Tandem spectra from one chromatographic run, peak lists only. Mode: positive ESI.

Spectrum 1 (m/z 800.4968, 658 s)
167.993 (100.00%)
782.486 (18.71%)
800.496 (11.85%)
783.489 (10.48%)
337.274 (10.44%)
168.996 (9.85%)
169.989 (8.59%)
784.488 (4.57%)
279.232 (4.52%)
353.268 (4.05%)
615.499 (2.81%)
261.221 (2.62%)
338.277 (2.44%)
335.258 (2.34%)

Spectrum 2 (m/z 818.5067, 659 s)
167.993 (100.00%)
800.497 (98.73%)
801.498 (57.96%)
277.215 (51.03%)
339.290 (49.93%)
250.072 (32.30%)
802.503 (29.03%)
351.252 (23.58%)
184.074 (19.13%)
615.501 (18.85%)
815.607 (15.31%)
168.995 (13.94%)
803.502 (13.05%)
95.085 (12.41%)

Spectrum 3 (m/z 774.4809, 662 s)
167.993 (100.00%)
184.073 (47.63%)
756.468 (22.34%)
313.275 (17.59%)
774.479 (15.61%)
757.470 (9.92%)
168.995 (9.38%)
589.483 (7.82%)
169.990 (7.58%)
351.254 (7.17%)
277.217 (5.36%)
590.484 (4.59%)
771.602 (4.51%)
479.371 (4.18%)

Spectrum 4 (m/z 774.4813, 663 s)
167.993 (100.00%)
184.073 (30.66%)
756.469 (19.08%)
774.479 (15.36%)
313.274 (14.88%)
757.474 (12.06%)
168.995 (9.75%)
169.989 (8.89%)
277.215 (6.45%)
589.484 (5.36%)
351.252 (4.44%)
758.470 (4.28%)
259.206 (3.96%)
333.242 (3.25%)

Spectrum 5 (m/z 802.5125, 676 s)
167.993 (100.00%)
784.500 (21.89%)
785.506 (10.55%)
802.512 (10.42%)
337.274 (9.52%)
168.996 (8.78%)
169.990 (8.14%)
339.289 (5.59%)
786.503 (4.83%)
617.514 (4.06%)
599.505 (2.81%)
355.283 (2.65%)
799.599 (2.62%)
338.279 (2.56%)

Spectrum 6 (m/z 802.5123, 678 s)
167.993 (100.00%)
784.501 (19.80%)
785.507 (10.45%)
168.996 (8.82%)
802.512 (8.75%)
169.990 (7.81%)
337.274 (7.23%)
339.289 (4.78%)
786.505 (4.33%)
617.515 (3.27%)
353.266 (2.10%)
355.283 (1.96%)
338.278 (1.62%)
430.224 (1.54%)

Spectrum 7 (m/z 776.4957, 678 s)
167.993 (100.00%)
758.486 (19.82%)
313.273 (13.46%)
776.495 (13.31%)
168.996 (10.91%)
759.488 (9.90%)
169.989 (9.17%)
261.220 (4.76%)
760.485 (4.58%)
353.268 (4.46%)
279.232 (3.91%)
335.259 (3.79%)
591.502 (3.32%)
184.072 (2.88%)

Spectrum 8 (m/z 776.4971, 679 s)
167.993 (100.00%)
758.485 (27.12%)
776.496 (15.34%)
313.274 (13.32%)
759.491 (12.43%)
168.996 (11.15%)
169.989 (7.12%)
760.484 (5.64%)
279.232 (5.40%)
314.276 (3.93%)
353.267 (3.79%)
591.498 (3.61%)
335.262 (3.41%)
261.225 (2.79%)

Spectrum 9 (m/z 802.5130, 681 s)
167.993 (100.00%)
784.501 (18.55%)
802.512 (12.84%)
785.505 (10.22%)
168.995 (8.95%)
169.989 (8.31%)
339.288 (6.81%)
786.506 (4.10%)
337.275 (3.20%)
279.230 (3.14%)
353.269 (2.31%)
261.221 (2.24%)
340.293 (2.21%)
617.515 (2.15%)

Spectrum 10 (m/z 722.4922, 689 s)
551.329 (100.00%)
607.391 (96.92%)
495.266 (84.33%)
663.454 (75.34%)
608.396 (41.80%)
664.458 (35.96%)
552.332 (34.47%)
685.438 (33.76%)
496.270 (28.15%)
439.204 (13.65%)
609.397 (8.72%)
553.334 (8.57%)
686.439 (7.65%)
665.464 (7.07%)

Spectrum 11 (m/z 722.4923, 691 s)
551.329 (100.00%)
607.392 (91.60%)
495.267 (87.94%)
663.454 (64.50%)
608.395 (36.40%)
552.332 (35.45%)
685.436 (34.96%)
664.457 (31.10%)
496.270 (26.54%)
439.204 (15.86%)
686.439 (8.03%)
609.398 (6.85%)
553.335 (6.77%)
665.461 (6.45%)

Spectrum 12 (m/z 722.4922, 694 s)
551.329 (100.00%)
495.266 (91.36%)
607.392 (86.91%)
663.454 (58.50%)
685.437 (39.87%)
608.396 (36.74%)
552.332 (36.06%)
664.458 (27.88%)
496.271 (27.51%)
439.204 (17.03%)
686.440 (9.63%)
609.398 (7.28%)
553.336 (7.04%)
665.463 (6.16%)

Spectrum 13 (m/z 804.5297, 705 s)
167.993 (100.00%)
786.517 (20.14%)
804.528 (12.08%)
339.291 (8.91%)
787.524 (8.16%)
168.995 (7.62%)
788.520 (5.68%)
169.988 (5.43%)
337.274 (4.26%)
355.280 (3.02%)
443.224 (2.57%)
263.240 (2.51%)
123.078 (2.38%)
109.100 (2.00%)

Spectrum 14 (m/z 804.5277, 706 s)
167.993 (100.00%)
786.517 (23.36%)
804.532 (19.10%)
787.519 (14.79%)
339.291 (13.40%)
168.996 (11.15%)
169.988 (9.01%)
788.523 (8.33%)
255.121 (5.12%)
263.236 (4.19%)
184.072 (4.02%)
355.283 (3.49%)
340.294 (3.20%)
337.275 (3.18%)

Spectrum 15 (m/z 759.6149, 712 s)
184.073 (100.00%)
479.375 (19.87%)
337.274 (17.48%)
480.379 (9.71%)
741.605 (9.45%)
599.508 (7.00%)
742.604 (6.10%)
185.079 (5.65%)
338.278 (5.55%)
477.357 (5.03%)
600.500 (4.25%)
125.095 (3.88%)
199.132 (3.20%)
481.388 (3.07%)

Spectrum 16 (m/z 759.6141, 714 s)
184.073 (100.00%)
479.372 (30.25%)
337.274 (17.42%)
599.505 (11.33%)
480.375 (7.27%)
185.076 (6.39%)
338.281 (5.91%)
741.604 (5.89%)
759.608 (4.91%)
742.610 (4.43%)
125.096 (3.95%)
123.041 (3.67%)
123.117 (3.60%)
477.356 (3.47%)

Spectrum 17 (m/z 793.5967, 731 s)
793.595 (100.00%)
513.355 (14.18%)
184.072 (12.96%)
195.098 (11.21%)
123.041 (10.43%)
209.076 (8.80%)
197.080 (8.70%)
491.377 (5.11%)
621.490 (4.71%)
237.108 (4.40%)
514.358 (4.30%)
137.057 (3.84%)
385.182 (3.34%)
269.142 (3.28%)

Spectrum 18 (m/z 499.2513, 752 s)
123.041 (100.00%)
181.083 (64.84%)
237.110 (58.11%)
209.077 (46.97%)
193.083 (45.00%)
197.077 (43.92%)
137.055 (41.94%)
195.099 (39.16%)
255.121 (39.09%)
179.069 (37.08%)
235.131 (28.74%)
177.087 (27.93%)
497.270 (27.20%)
267.121 (25.34%)

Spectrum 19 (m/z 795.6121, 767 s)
795.613 (100.00%)
195.100 (13.18%)
515.366 (9.31%)
123.041 (8.16%)
137.056 (8.00%)
513.356 (7.83%)
197.079 (7.77%)
237.111 (6.37%)
601.522 (6.19%)
211.095 (5.35%)
267.118 (5.16%)
516.374 (5.13%)
381.188 (5.01%)
253.104 (4.85%)

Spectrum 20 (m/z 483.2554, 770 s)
123.040 (100.00%)
237.109 (67.19%)
209.078 (53.08%)
181.083 (48.32%)
223.095 (45.51%)
197.078 (43.24%)
193.084 (42.02%)
481.275 (41.58%)
295.152 (38.40%)
483.252 (35.23%)
137.057 (33.76%)
267.120 (33.25%)
121.061 (28.86%)
221.114 (28.81%)

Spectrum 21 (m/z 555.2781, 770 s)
123.041 (100.00%)
237.111 (76.66%)
181.084 (58.01%)
209.078 (53.86%)
193.083 (51.81%)
311.146 (44.12%)
137.057 (43.12%)
195.097 (41.60%)
295.116 (39.26%)
251.125 (35.25%)
197.079 (33.86%)
179.067 (31.40%)
223.094 (31.35%)
165.052 (29.39%)

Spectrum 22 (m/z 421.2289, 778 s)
321.145 (100.00%)
123.041 (91.33%)
193.083 (76.46%)
419.311 (75.09%)
419.280 (61.68%)
221.053 (59.78%)
237.111 (58.19%)
191.069 (48.27%)
209.080 (45.09%)
419.199 (42.96%)
137.057 (41.26%)
146.982 (40.95%)
179.066 (40.42%)
177.087 (39.25%)

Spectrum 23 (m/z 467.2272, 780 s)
465.237 (100.00%)
123.042 (77.83%)
223.093 (63.38%)
193.083 (56.84%)
209.078 (49.24%)
195.098 (46.70%)
237.109 (46.70%)
179.068 (41.63%)
181.083 (33.62%)
179.106 (33.47%)
121.063 (31.76%)
235.130 (29.98%)
277.140 (29.91%)
267.123 (29.83%)

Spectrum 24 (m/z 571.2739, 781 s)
123.041 (100.00%)
197.079 (54.15%)
181.084 (51.51%)
137.057 (50.73%)
329.158 (49.15%)
237.109 (47.75%)
195.100 (44.82%)
209.078 (44.78%)
255.120 (43.60%)
267.120 (38.87%)
311.145 (37.99%)
251.126 (37.08%)
193.082 (35.89%)
323.150 (32.20%)

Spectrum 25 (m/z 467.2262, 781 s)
123.041 (100.00%)
465.233 (83.30%)
237.109 (67.38%)
209.079 (54.69%)
193.083 (45.17%)
223.093 (43.07%)
181.082 (42.63%)
235.128 (38.01%)
221.114 (35.47%)
279.121 (35.28%)
137.056 (34.91%)
267.118 (34.30%)
279.157 (32.74%)
179.067 (32.62%)

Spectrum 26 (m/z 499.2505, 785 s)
123.042 (100.00%)
237.108 (45.70%)
195.099 (37.62%)
181.083 (35.45%)
137.057 (32.86%)
255.120 (32.79%)
193.083 (30.13%)
197.078 (29.37%)
295.154 (26.37%)
179.066 (24.62%)
223.095 (24.01%)
499.254 (23.68%)
209.078 (23.27%)
251.126 (22.89%)

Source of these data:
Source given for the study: food metagenome
Mass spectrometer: maXis
Study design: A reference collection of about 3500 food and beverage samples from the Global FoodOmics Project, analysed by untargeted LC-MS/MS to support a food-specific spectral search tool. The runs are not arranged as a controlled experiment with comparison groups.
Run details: material: food and beverage; extract: ethanol; method: C18 RP-UHPLC, Bruker maXis Impact Q-TOF, positive mode LC-MS/MS
Title: Global Foodomics dataset 3500
